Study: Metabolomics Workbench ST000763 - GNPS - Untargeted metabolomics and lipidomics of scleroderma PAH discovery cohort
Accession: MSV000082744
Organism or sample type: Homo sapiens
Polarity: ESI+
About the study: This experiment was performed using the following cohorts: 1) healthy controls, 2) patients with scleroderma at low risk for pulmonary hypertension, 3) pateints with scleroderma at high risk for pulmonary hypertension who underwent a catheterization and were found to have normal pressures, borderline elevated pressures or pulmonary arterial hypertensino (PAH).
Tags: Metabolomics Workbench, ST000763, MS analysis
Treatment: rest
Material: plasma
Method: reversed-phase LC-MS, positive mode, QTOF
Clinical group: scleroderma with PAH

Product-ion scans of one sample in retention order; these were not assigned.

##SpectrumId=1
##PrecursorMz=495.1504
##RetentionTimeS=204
Mass | RelativeIntensity
--- | ---
495.145 | 999
413.264 | 473
435.237 | 12

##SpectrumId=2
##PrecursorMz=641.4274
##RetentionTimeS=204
Mass | RelativeIntensity
--- | ---
219.174 | 999
641.430 | 862
624.396 | 86
582.392 | 76
361.229 | 60
203.143 | 47
597.211 | 26
413.278 | 24
458.391 | 23
596.505 | 19
413.254 | 16
578.428 | 13
184.070 | 11
361.215 | 10

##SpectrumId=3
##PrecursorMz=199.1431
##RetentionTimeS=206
Mass | RelativeIntensity
--- | ---
199.144 | 999
157.096 | 269
157.975 | 247
98.978 | 129
98.959 | 100
116.949 | 90
113.983 | 77
138.970 | 68
115.089 | 62
115.041 | 62
73.044 | 49
54.995 | 48
181.089 | 39
69.073 | 36

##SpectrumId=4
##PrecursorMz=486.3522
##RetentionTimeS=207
Mass | RelativeIntensity
--- | ---
486.354 | 999
88.114 | 401
469.395 | 110
469.367 | 42
451.398 | 33
451.360 | 25
401.336 | 16
101.101 | 12
100.113 | 12
184.112 | 11
468.254 | 8
413.261 | 8
102.127 | 8
85.063 | 7

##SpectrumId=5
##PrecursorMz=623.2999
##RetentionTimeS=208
Mass | RelativeIntensity
--- | ---
623.299 | 999
59.063 | 87
563.221 | 39
560.475 | 35
605.378 | 25
577.479 | 24
563.390 | 24
543.084 | 23
542.473 | 23
279.229 | 21
605.456 | 18
563.185 | 18
233.081 | 15
563.370 | 12

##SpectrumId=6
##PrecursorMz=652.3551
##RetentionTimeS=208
Mass | RelativeIntensity
--- | ---
652.352 | 999
88.113 | 186
592.381 | 50
589.379 | 33
635.293 | 29
261.109 | 29
592.360 | 24
262.113 | 16
575.477 | 14
532.029 | 13
635.387 | 10
599.364 | 10
413.254 | 8

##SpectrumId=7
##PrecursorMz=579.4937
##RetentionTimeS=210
Mass | RelativeIntensity
--- | ---
579.498 | 999
561.487 | 854
525.459 | 98
279.234 | 79
543.471 | 76
519.375 | 51
419.360 | 50
515.474 | 42
435.346 | 39
443.382 | 37
302.221 | 33
392.359 | 32
307.271 | 31
401.337 | 28

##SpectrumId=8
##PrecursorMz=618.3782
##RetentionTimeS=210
Mass | RelativeIntensity
--- | ---
618.377 | 999
88.113 | 247
531.263 | 19
559.158 | 16
616.403 | 14
577.206 | 10
601.339 | 9
573.308 | 5
558.323 | 5

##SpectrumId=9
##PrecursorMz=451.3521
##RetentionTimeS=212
Mass | RelativeIntensity
--- | ---
59.063 | 999
392.289 | 313
434.365 | 264
349.245 | 236
149.032 | 155
60.082 | 147
60.067 | 123
350.245 | 118
139.017 | 112
309.257 | 111
127.093 | 71
107.081 | 65
368.181 | 61
196.148 | 44

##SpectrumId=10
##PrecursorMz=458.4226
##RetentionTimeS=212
Mass | RelativeIntensity
--- | ---
88.113 | 999
458.419 | 704
398.296 | 377
397.294 | 113
173.039 | 110
338.246 | 101
286.171 | 82
441.344 | 68
423.351 | 60
102.127 | 51
423.395 | 50
285.160 | 49
381.335 | 47
441.296 | 41

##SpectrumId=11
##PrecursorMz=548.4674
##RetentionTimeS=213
Mass | RelativeIntensity
--- | ---
531.275 | 999
548.464 | 670
531.439 | 401
251.200 | 215
279.231 | 198
119.086 | 192
397.197 | 109
495.421 | 60
133.064 | 60
513.428 | 57
489.254 | 46
263.128 | 44
307.117 | 41
414.275 | 39

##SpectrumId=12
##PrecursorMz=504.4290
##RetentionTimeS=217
Mass | RelativeIntensity
--- | ---
428.364 | 999
504.426 | 873
446.376 | 559
469.354 | 269
327.284 | 161
391.282 | 125
88.112 | 110
133.064 | 105
337.219 | 101
149.023 | 98
114.091 | 92
421.261 | 74
165.087 | 73
323.227 | 72

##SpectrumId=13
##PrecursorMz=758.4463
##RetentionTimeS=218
Mass | RelativeIntensity
--- | ---
758.447 | 999
184.073 | 231
88.114 | 108
657.278 | 37
698.399 | 29
654.392 | 28
281.050 | 19
714.358 | 17
696.362 | 17
673.380 | 17
636.152 | 16
413.255 | 15
330.140 | 14
756.043 | 13

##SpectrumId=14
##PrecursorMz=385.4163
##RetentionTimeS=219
Mass | RelativeIntensity
--- | ---
88.114 | 999
385.413 | 393
59.065 | 182
368.314 | 115
368.351 | 102
368.389 | 102
177.135 | 71
145.099 | 64
159.116 | 51
88.071 | 38
102.129 | 27
367.334 | 26
298.161 | 23
239.146 | 21

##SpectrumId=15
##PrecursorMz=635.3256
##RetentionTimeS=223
Mass | RelativeIntensity
--- | ---
635.321 | 999
579.262 | 192
523.192 | 106
467.136 | 90
219.172 | 64
279.118 | 62
523.206 | 43
271.203 | 30
223.052 | 25
163.111 | 23
361.101 | 21
335.182 | 19
305.032 | 15
575.379 | 12

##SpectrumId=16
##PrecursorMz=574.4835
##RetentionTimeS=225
Mass | RelativeIntensity
--- | ---
557.457 | 999
574.477 | 987
279.234 | 197
539.447 | 152
277.217 | 132
521.434 | 117
473.361 | 66
161.133 | 45
295.224 | 44
487.379 | 43
301.215 | 39
88.114 | 34
331.265 | 30
445.335 | 30

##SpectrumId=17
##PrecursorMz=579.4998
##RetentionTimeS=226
Mass | RelativeIntensity
--- | ---
579.498 | 999
561.484 | 784
543.485 | 101
523.197 | 88
525.472 | 75
562.484 | 73
279.229 | 70
543.457 | 37
281.238 | 33
315.118 | 31
415.358 | 29
300.203 | 29
515.482 | 29
544.471 | 25

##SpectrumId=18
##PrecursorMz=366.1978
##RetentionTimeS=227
Mass | RelativeIntensity
--- | ---
279.092 | 999
366.197 | 564
88.113 | 388
223.107 | 125
201.045 | 117
324.186 | 63
349.261 | 52
282.180 | 51
84.082 | 42
331.250 | 33
349.294 | 31
265.134 | 29
196.108 | 28
265.116 | 27

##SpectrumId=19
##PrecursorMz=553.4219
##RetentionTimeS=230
Mass | RelativeIntensity
--- | ---
553.419 | 999
517.465 | 79
255.235 | 49
493.350 | 46
449.231 | 43
59.062 | 42
377.203 | 33
518.460 | 31
493.227 | 23
535.475 | 21
460.014 | 19
449.187 | 19
536.334 | 16
500.447 | 15

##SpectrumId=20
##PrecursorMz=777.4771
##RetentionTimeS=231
Mass | RelativeIntensity
--- | ---
777.483 | 999
219.175 | 640
648.328 | 428
524.278 | 259
704.389 | 216
179.106 | 134
592.268 | 110
686.382 | 80
630.313 | 68
468.211 | 65
759.498 | 60
163.111 | 60
742.445 | 57
217.160 | 52

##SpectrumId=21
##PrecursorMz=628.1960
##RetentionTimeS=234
Mass | RelativeIntensity
--- | ---
371.101 | 999
355.069 | 881
628.194 | 701
445.119 | 286
223.062 | 236
266.999 | 191
281.050 | 189
341.017 | 184
429.090 | 152
593.159 | 76
297.082 | 66
611.168 | 63
207.031 | 61
241.074 | 25

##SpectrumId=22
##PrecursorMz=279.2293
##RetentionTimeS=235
Mass | RelativeIntensity
--- | ---
98.976 | 999
149.023 | 740
159.032 | 642
158.996 | 524
201.046 | 493
219.054 | 220
88.113 | 193
219.092 | 185
279.226 | 148
205.086 | 77
219.017 | 59
121.029 | 40
173.051 | 37
196.104 | 32

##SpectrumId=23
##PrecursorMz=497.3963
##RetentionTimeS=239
Mass | RelativeIntensity
--- | ---
497.398 | 999
59.063 | 148
415.274 | 88
413.263 | 35
480.405 | 34
462.396 | 33
453.259 | 33
88.112 | 25
414.268 | 24
479.322 | 23
479.380 | 23
283.170 | 23
441.210 | 20
479.439 | 19

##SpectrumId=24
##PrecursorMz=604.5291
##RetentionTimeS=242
Mass | RelativeIntensity
--- | ---
413.266 | 999
214.155 | 877
544.360 | 503
197.123 | 421
559.434 | 340
88.115 | 281
325.211 | 281
586.485 | 261
322.243 | 258
324.190 | 194
268.137 | 177
568.505 | 172
125.097 | 161
391.272 | 142

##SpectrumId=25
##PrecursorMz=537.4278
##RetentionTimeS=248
Mass | RelativeIntensity
--- | ---
537.421 | 999
59.063 | 219
477.200 | 36
375.294 | 23
282.055 | 22
450.272 | 21
520.154 | 20
88.114 | 19
502.417 | 17
281.061 | 17
433.300 | 17
504.106 | 16
477.293 | 16
442.129 | 15

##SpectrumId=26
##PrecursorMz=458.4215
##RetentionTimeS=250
Mass | RelativeIntensity
--- | ---
88.113 | 999
458.418 | 713
398.294 | 347
286.168 | 118
397.297 | 95
285.169 | 48
357.282 | 48
398.258 | 38
391.340 | 38
174.043 | 33
173.041 | 29
441.316 | 27
441.354 | 27
441.268 | 27

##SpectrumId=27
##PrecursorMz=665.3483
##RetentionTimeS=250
Mass | RelativeIntensity
--- | ---
665.348 | 999
237.161 | 262
133.065 | 148
441.177 | 114
119.084 | 110
603.438 | 100
307.117 | 95
411.175 | 87
279.127 | 74
235.152 | 73
429.185 | 66
531.265 | 52
395.181 | 36
629.210 | 34

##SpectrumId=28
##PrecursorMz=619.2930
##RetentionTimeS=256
Mass | RelativeIntensity
--- | ---
619.291 | 999
589.277 | 123
563.231 | 42
533.216 | 39
117.009 | 26
589.308 | 23
339.257 | 17
361.153 | 12
602.501 | 11
563.259 | 11
507.152 | 11
463.196 | 8
589.240 | 7
533.260 | 6

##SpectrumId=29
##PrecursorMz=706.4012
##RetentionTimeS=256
Mass | RelativeIntensity
--- | ---
706.400 | 999
88.112 | 152
646.178 | 30
621.412 | 28
689.487 | 21
646.139 | 20
413.271 | 20
184.075 | 19
316.170 | 18
316.189 | 11
184.087 | 8

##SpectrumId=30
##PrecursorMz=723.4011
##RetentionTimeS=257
Mass | RelativeIntensity
--- | ---
723.399 | 999
59.062 | 66
706.493 | 33
184.074 | 27
413.261 | 16
618.176 | 15
619.411 | 12
682.219 | 11
706.462 | 10
706.365 | 10
661.382 | 10
291.230 | 9
682.243 | 7
663.426 | 6
